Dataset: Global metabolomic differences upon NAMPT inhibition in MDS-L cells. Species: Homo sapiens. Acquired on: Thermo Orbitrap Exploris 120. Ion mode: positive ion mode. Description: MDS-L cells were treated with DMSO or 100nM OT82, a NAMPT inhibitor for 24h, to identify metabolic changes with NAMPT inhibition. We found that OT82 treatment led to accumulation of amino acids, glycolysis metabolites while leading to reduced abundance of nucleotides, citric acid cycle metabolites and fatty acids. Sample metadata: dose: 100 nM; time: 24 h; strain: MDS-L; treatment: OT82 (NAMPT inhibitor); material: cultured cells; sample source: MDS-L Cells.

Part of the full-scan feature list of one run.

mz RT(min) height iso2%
90.507 0.04 8.7e5 -
89.507 0.07 2.5e7 -
88.509 0.07 1.5e6 -
287.889 0.07 1.1e6 -
112.528 0.07 1.0e6 -
99.013 0.07 9.9e5 -
139.963 0.07 5.6e5 -
109.023 0.07 5.3e5 -
159.969 0.07 3.7e6 -
87.004 0.07 3.0e6 -
77.999 0.07 2.1e6 -
118.528 0.07 1.6e6 -
90.507 0.07 1.0e6 -
110.522 0.07 8.8e5 -
98.014 0.07 7.9e5 -
99.011 0.08 5.1e5 -
90.507 0.08 8.7e5 -
90.507 0.10 9.8e5 -
90.507 0.17 9.4e5 -
68.993 0.18 5.5e5 -
99.014 0.20 1.5e6 -
90.507 0.44 6.4e5 -
81.521 0.45 8.8e5 -
90.507 0.45 7.4e5 -
99.014 0.55 1.5e6 -
90.507 0.55 7.3e5 -
205.438 0.57 1.0e6 -
307.653 0.57 4.9e5 -
287.889 0.57 9.0e5 -
99.014 0.58 2.5e6 -
68.993 0.58 9.1e5 -
90.507 0.58 7.0e5 -
109.023 0.58 5.0e5 -
128.019 0.58 6.0e5 16
73.532 0.59 2.7e6 -
94.045 0.59 2.3e6 -
151.035 0.59 1.3e6 15
82.537 0.59 1.0e7 -
83.536 0.59 1.5e6 -
83.038 0.59 1.2e6 -
71.029 0.59 9.9e5 -
304.894 0.62 1.1e6 -
272.944 0.62 6.4e5 18
372.882 0.62 5.2e5 -
440.869 0.62 5.8e5 16
668.870 0.63 7.1e6 -
736.858 0.63 6.5e6 -
940.820 0.63 2.4e6 -
676.857 0.63 2.0e6 -
703.365 0.63 1.8e6 -
642.863 0.63 1.5e6 -
839.340 0.63 1.3e6 -
635.378 0.63 1.2e6 -
907.328 0.63 8.8e5 -
941.322 0.63 7.1e5 -
745.346 0.63 5.2e5 -
779.340 0.63 5.0e5 -
226.951 0.63 1.1e8 1
430.914 0.63 3.0e7 3
362.926 0.63 2.6e7 2
498.901 0.63 2.1e7 3
702.864 0.63 2.1e7 3
634.876 0.63 2.0e7 3
566.889 0.63 1.9e7 3
770.851 0.63 1.6e7 4
838.839 0.63 1.2e7 4
294.939 0.63 9.0e6 -
906.826 0.63 7.6e6 4
804.845 0.63 4.9e6 -
872.832 0.63 3.8e6 -
600.883 0.63 3.4e6 -
446.888 0.63 2.7e6 -
378.900 0.63 2.6e6 8
744.845 0.63 2.5e6 -
778.838 0.63 2.4e6 -
710.851 0.63 2.3e6 -
974.814 0.63 2.1e6 -
812.832 0.63 2.1e6 -
514.875 0.63 1.8e6 8
737.359 0.63 1.7e6 -
771.353 0.63 1.7e6 -
669.372 0.63 1.7e6 -
846.825 0.63 1.6e6 -
718.838 0.63 1.5e6 -
582.863 0.63 1.5e6 10
805.347 0.63 1.5e6 -
650.850 0.63 1.4e6 -
786.825 0.63 1.4e6 8
310.913 0.63 1.3e6 -
880.819 0.63 1.2e6 -
873.334 0.63 1.2e6 -
914.813 0.63 1.0e6 -
854.813 0.63 9.6e5 -
948.807 0.63 8.1e5 -
922.800 0.63 6.4e5 -
601.384 0.63 5.9e5 -
608.869 0.63 5.8e5 -
813.334 0.63 5.4e5 -
90.977 0.64 3.3e7 -
158.964 0.64 2.3e7 1
146.165 0.64 1.2e7 -
242.925 0.64 7.2e6 7
203.223 0.64 5.3e6 -
546.869 0.64 3.4e6 -
425.215 0.64 3.3e6 4
174.938 0.64 8.7e5 -
106.951 0.64 5.4e5 -
232.917 0.64 9.6e6 -
300.905 0.64 9.2e6 -
436.880 0.64 7.4e6 -
322.887 0.64 7.3e6 -
504.867 0.64 5.9e6 -
254.899 0.64 4.9e6 -
662.824 0.64 4.4e6 -
368.892 0.64 4.4e6 -
284.889 0.64 1.3e6 -
262.907 0.64 8.4e5 -
278.923 0.64 7.0e5 -
186.912 0.64 6.1e5 -
420.885 0.65 6.8e6 -
352.898 0.65 6.2e6 -
312.858 0.65 2.2e6 -
624.848 0.65 2.1e6 -
354.895 0.65 2.0e6 -
216.923 0.65 3.5e7 32
342.869 0.65 4.0e6 -
400.827 0.65 3.6e6 -
402.824 0.65 3.2e6 -
274.881 0.65 3.1e6 -
232.897 0.65 2.8e6 -
344.866 0.65 2.6e6 -
175.119 0.65 2.4e6 -
276.878 0.65 2.1e6 -
290.876 0.65 1.9e6 -
284.910 0.65 1.8e6 -
244.871 0.65 1.6e6 -
536.803 0.65 1.4e6 -
234.894 0.65 1.2e6 -
197.101 0.65 9.9e5 -
614.300 0.65 7.9e5 -
215.223 0.65 7.6e5 -
129.139 0.65 7.4e5 -
348.835 0.65 6.7e5 -
286.907 0.65 5.6e5 -
392.796 0.66 3.5e6 -
390.799 0.66 2.8e6 -
332.840 0.66 2.7e6 -
334.837 0.66 2.6e6 -
460.783 0.66 2.1e6 -
394.793 0.66 1.7e6 -
458.786 0.66 1.5e6 -
222.868 0.66 1.4e6 -
302.829 0.66 1.3e6 -
148.935 0.66 1.2e6 -
210.888 0.66 1.0e6 -
158.165 0.66 9.3e5 -
304.826 0.66 9.0e5 -
406.793 0.66 8.8e5 -
228.037 0.66 8.8e5 -
336.834 0.66 8.3e5 -
408.790 0.66 7.9e5 -
466.749 0.66 7.2e5 -
464.752 0.66 6.1e5 -
206.894 0.66 9.9e6 -
208.891 0.66 6.3e6 -
206.055 0.66 4.7e6 -
264.853 0.66 4.4e6 -
266.850 0.66 4.4e6 -
324.808 0.66 3.8e6 -
382.767 0.66 3.7e6 -
322.811 0.66 3.2e6 -
440.726 0.66 2.6e6 -
380.770 0.66 2.3e6 -
442.723 0.66 2.3e6 -
384.764 0.66 2.2e6 -
326.805 0.66 1.9e6 -
498.684 0.66 1.6e6 -
500.681 0.66 1.5e6 -
508.713 0.66 1.5e6 -
438.728 0.66 1.4e6 -
268.847 0.66 1.4e6 -
556.643 0.66 1.0e6 -
398.741 0.66 9.1e5 -
224.865 0.66 8.5e5 -
444.720 0.66 8.0e5 -
502.678 0.66 7.9e5 -
496.687 0.66 7.4e5 -
386.761 0.66 7.3e5 -
456.700 0.66 6.7e5 -
340.782 0.66 6.5e5 -
282.824 0.66 5.9e5 -
458.697 0.66 5.8e5 -
400.738 0.66 5.8e5 -
192.126 0.66 5.5e5 -
396.744 0.66 5.3e5 -
338.785 0.66 5.2e5 -
524.708 0.66 5.1e5 -
674.557 0.66 5.1e5 -
80.948 0.66 3.1e7 -
82.945 0.66 1.1e7 -
